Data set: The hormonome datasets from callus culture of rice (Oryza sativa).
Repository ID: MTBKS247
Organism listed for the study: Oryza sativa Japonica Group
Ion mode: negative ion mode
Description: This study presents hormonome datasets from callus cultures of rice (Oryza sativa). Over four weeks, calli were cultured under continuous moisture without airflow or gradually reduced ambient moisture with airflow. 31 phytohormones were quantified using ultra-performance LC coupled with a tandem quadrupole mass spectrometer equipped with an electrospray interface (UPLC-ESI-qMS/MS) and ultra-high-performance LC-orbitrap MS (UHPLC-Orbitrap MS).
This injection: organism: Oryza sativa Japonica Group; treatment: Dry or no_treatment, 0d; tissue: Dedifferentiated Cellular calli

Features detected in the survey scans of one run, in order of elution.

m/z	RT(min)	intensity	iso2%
214.003	15.89	1.9e3	-
214.072	15.91	1.0e3	-
214.063	15.92	2.0e3	-
209.101	15.93	1.2e4	-
209.057	15.93	1.5e3	-
209.119	16.01	3.2e4	-
214.182	16.01	1.2e3	-
214.109	16.02	3.8e3	-
214.072	16.07	1.2e3	-
209.057	16.10	1.1e3	-
209.082	16.14	3.4e5	-
214.036	16.19	1.1e3	-
209.005	16.24	6.3e3	-
209.057	16.25	1.8e3	-
209.014	16.27	7.2e2	-
214.003	16.28	2.2e3	-
214.072	16.29	1.1e3	-
214.153	16.32	2.6e3	-
209.057	16.32	1.5e3	-
209.013	16.35	8.1e2	-
214.145	16.48	3.1e5	-
214.063	16.55	1.9e3	-
214.153	16.56	3.7e3	-
209.129	16.59	7.1e2	-
214.117	16.61	1.0e4	-
209.101	16.62	7.5e2	-
209.021	16.63	1.0e3	-
209.014	16.64	1.3e3	-
214.072	16.64	9.5e2	-
208.940	16.66	2.4e3	-
209.057	16.69	2.0e3	-
209.014	16.69	1.2e3	-
209.045	16.71	7.0e3	-
209.101	16.71	8.9e2	-
214.153	16.71	7.4e3	-
209.020	16.72	1.3e3	-
214.124	16.73	3.4e3	-
209.013	16.75	1.3e3	-
214.003	16.76	2.1e3	-
214.036	16.77	1.1e3	-
214.081	16.87	9.8e2	-
214.063	16.89	2.0e3	-
209.155	16.93	5.3e3	-
214.036	16.96	1.2e3	-
331.156	17.02	5.5e3	-
333.099	17.03	9.1e3	-
333.229	17.03	6.8e3	-
331.119	17.05	1.4e4	-
331.071	17.06	4.2e3	-
333.183	17.06	1.0e4	-
331.192	17.07	1.1e4	-
333.110	17.07	2.3e3	-
331.000	17.08	1.2e4	-
333.147	17.08	8.8e3	-
333.219	17.08	2.9e3	-
333.119	17.10	3.2e3	-
331.141	17.12	1.5e4	-
331.240	17.15	1.4e5	-
333.111	17.15	1.6e3	-
333.207	17.18	2.4e3	-
331.168	17.18	5.1e3	-
333.022	17.19	2.5e3	-
331.204	17.19	7.1e3	-
333.207	17.21	1.8e3	-
331.249	17.27	8.1e5	-
333.255	17.29	2.0e4	-
331.131	17.30	2.8e3	-
333.192	17.39	6.3e5	-
331.223	17.41	3.6e4	-
333.219	17.47	6.9e3	-
331.214	17.47	3.0e5	-
333.031	17.49	7.2e3	-
331.240	17.50	1.3e7	-
333.245	17.50	9.3e4	-
333.022	17.51	1.7e3	-
333.138	17.55	6.2e4	-
331.141	17.55	3.5e4	-
333.192	17.57	5.4e5	-
331.000	17.59	1.5e4	-
333.078	17.63	1.4e4	-
331.203	17.63	5.1e3	-
331.062	17.65	1.1e4	-
333.100	17.66	2.0e3	-
331.240	17.70	7.0e6	-
333.245	17.71	5.0e4	-
331.062	17.72	9.2e3	-
333.023	17.74	2.0e3	-
331.167	17.74	1.4e4	-
331.120	17.77	3.1e3	-
333.229	17.79	3.4e3	-
333.099	17.79	1.6e3	-
333.110	17.80	2.0e3	-
331.260	17.84	2.9e4	-
331.266	17.84	9.0e3	-
331.256	17.85	2.2e4	-
331.223	17.86	2.0e4	-
331.167	17.87	8.2e3	-
333.183	17.91	3.8e3	-
331.177	17.92	1.2e5	-
333.229	17.92	2.2e3	-
331.053	17.98	3.6e3	-
331.062	17.99	1.9e4	-
331.249	18.02	1.8e5	-
333.168	18.02	2.5e6	-
331.121	18.06	4.2e3	-
331.156	18.07	1.4e4	-
331.192	18.10	2.6e3	-
333.219	18.12	3.9e3	-
333.101	18.13	3.7e3	-
331.213	18.14	1.3e5	-
333.111	18.16	1.8e3	-
333.255	18.19	3.2e4	-
331.249	18.20	1.3e6	-
333.207	18.20	3.7e4	-
331.177	18.25	9.8e4	-
333.192	18.26	9.4e4	-
333.111	18.29	1.6e3	-
331.120	18.34	5.0e3	-
333.120	18.36	3.3e3	-
331.203	18.37	2.3e4	-
333.228	18.38	6.0e3	-
333.077	18.38	2.0e3	-
331.156	18.39	1.6e4	-
331.240	18.40	6.5e4	-
333.111	18.40	1.6e3	-
331.104	18.42	2.0e3	-
331.132	18.42	1.4e3	-
333.182	18.43	2.7e3	-
333.147	18.45	4.0e3	-
333.219	18.46	1.7e3	-
331.168	18.46	2.4e3	-
331.131	18.49	1.8e3	-
331.076	18.49	1.7e3	-
322.151	18.52	2.4e3	-
322.138	18.52	1.7e3	-
322.130	18.57	1.1e4	-
328.222	18.59	1.3e6	-
322.139	18.64	2.4e3	-
328.186	18.64	2.7e4	-
328.177	18.69	1.3e4	-
328.122	18.69	2.9e3	-
322.194	18.75	2.4e3	-
322.094	18.75	2.1e3	-
322.151	18.82	2.0e3	-
328.201	18.83	4.6e3	-
322.130	18.83	6.0e3	-
328.215	18.84	3.0e4	-
328.231	18.86	3.6e4	-
328.202	18.88	5.2e3	-
328.120	18.90	1.4e3	-
328.249	18.93	4.2e3	-
322.188	18.95	4.7e3	-
322.139	18.95	1.9e3	-
322.203	19.04	5.4e4	-
322.166	19.04	1.6e4	-
328.121	19.05	1.6e3	-
328.157	19.05	2.6e3	-
328.149	19.09	3.6e3	-
322.186	19.10	1.5e3	-
328.249	19.15	4.4e3	-
328.121	19.16	2.7e3	-
322.151	19.20	6.5e3	-
328.157	19.22	1.6e3	-
322.094	19.27	3.9e3	-
328.201	19.27	6.3e3	-
322.213	19.30	1.4e3	-
322.175	19.33	1.7e4	-
328.248	19.33	2.9e3	-
322.211	19.38	1.5e3	-
328.177	19.40	3.4e4	-
328.231	19.40	8.5e3	-
322.130	19.45	5.4e3	-
328.123	19.47	2.8e4	-
322.166	19.52	1.7e4	-
322.107	19.55	4.2e3	-
328.223	19.56	4.9e6	-
322.203	19.61	3.2e5	-
328.123	19.69	2.8e4	-
328.177	19.70	2.4e4	-
328.140	19.72	3.1e3	-
328.241	19.75	4.2e3	-
322.188	19.75	2.0e3	-
322.175	19.85	1.6e4	-
328.249	19.94	1.4e4	-
322.130	19.95	3.0e3	-
322.211	19.97	3.6e3	-
322.166	19.98	1.0e4	-
322.187	20.01	3.2e3	-
328.149	20.05	4.7e3	-
322.136	20.07	2.4e4	-
328.123	20.11	1.0e4	-
322.212	20.12	1.4e3	-
328.157	20.20	2.1e3	-
328.140	20.21	6.9e3	-
322.188	20.21	9.6e3	-
328.249	20.33	1.6e4	-
